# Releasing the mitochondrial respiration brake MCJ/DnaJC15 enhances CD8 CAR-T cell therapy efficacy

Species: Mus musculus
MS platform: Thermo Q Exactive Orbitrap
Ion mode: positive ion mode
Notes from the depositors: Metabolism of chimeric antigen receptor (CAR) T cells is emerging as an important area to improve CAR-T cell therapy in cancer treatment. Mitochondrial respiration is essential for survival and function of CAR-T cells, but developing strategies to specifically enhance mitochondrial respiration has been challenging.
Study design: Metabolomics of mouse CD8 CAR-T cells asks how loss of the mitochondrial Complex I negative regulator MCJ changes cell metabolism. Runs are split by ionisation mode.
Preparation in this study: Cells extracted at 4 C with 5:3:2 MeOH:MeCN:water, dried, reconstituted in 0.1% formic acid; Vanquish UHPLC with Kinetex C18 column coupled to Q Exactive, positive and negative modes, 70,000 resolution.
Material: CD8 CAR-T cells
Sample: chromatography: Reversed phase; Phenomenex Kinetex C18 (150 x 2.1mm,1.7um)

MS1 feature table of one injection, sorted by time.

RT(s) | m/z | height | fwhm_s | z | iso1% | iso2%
193 | 96.068 | 5.5e4 | 1 | - | - | -
194 | 645.968 | 1.2e5 | 4 | 1 | 16 | -
194 | 527.403 | 6.0e4 | 11 | - | - | -
194 | 202.078 | 1.0e6 | 2 | - | - | -
194 | 648.474 | 1.6e5 | 4 | - | - | -
194 | 623.955 | 1.2e5 | 4 | - | - | -
194 | 71.502 | 5.3e4 | 4 | - | - | -
194 | 626.432 | 5.5e4 | 4 | - | - | -
194 | 648.447 | 4.7e4 | 4 | - | - | -
195 | 603.445 | 5.4e5 | 4 | 1 | 31 | 8
195 | 623.453 | 2.0e5 | 4 | 1 | 34 | 7
195 | 66.499 | 1.6e5 | 4 | - | - | -
195 | 369.384 | 1.4e5 | 18 | - | - | -
195 | 603.918 | 7.5e4 | 4 | 2 | 66 | -
195 | 110.522 | 6.7e4 | 2 | - | - | -
195 | 66.611 | 5.3e4 | 4 | - | - | -
195 | 626.521 | 1.4e5 | 4 | 1 | 42 | -
195 | 99.056 | 6.9e5 | 1 | - | - | -
195 | 83.061 | 5.7e5 | 1 | - | - | -
195 | 124.087 | 5.4e5 | 1 | - | - | -
195 | 87.092 | 4.9e5 | 2 | - | - | -
195 | 128.118 | 4.0e5 | 2 | - | - | -
195 | 126.103 | 2.7e5 | 2 | - | - | -
195 | 111.092 | 2.2e5 | 1 | - | - | -
195 | 601.440 | 2.0e5 | 4 | 1 | 30 | -
195 | 97.076 | 2.0e5 | 2 | - | - | -
195 | 101.071 | 1.3e5 | 1 | - | - | -
195 | 95.061 | 9.2e4 | 1 | - | - | -
195 | 559.418 | 5.7e5 | 4 | 1 | 35 | 7
195 | 583.498 | 5.8e4 | 4 | - | - | -
196 | 625.931 | 6.7e4 | 4 | - | - | -
196 | 601.942 | 1.1e5 | 4 | - | - | -
196 | 582.494 | 1.8e5 | 4 | - | - | -
196 | 581.904 | 8.4e4 | 4 | 2 | 49 | -
196 | 505.390 | 5.8e4 | 11 | - | - | -
197 | 146.980 | 5.0e5 | 11 | - | - | -
197 | 130.159 | 3.6e5 | 59 | - | - | -
197 | 202.078 | 1.0e6 | 12 | - | - | -
197 | 538.468 | 2.6e5 | 4 | 1 | 33 | 6
197 | 579.427 | 2.2e5 | 4 | 2 | 59 | -
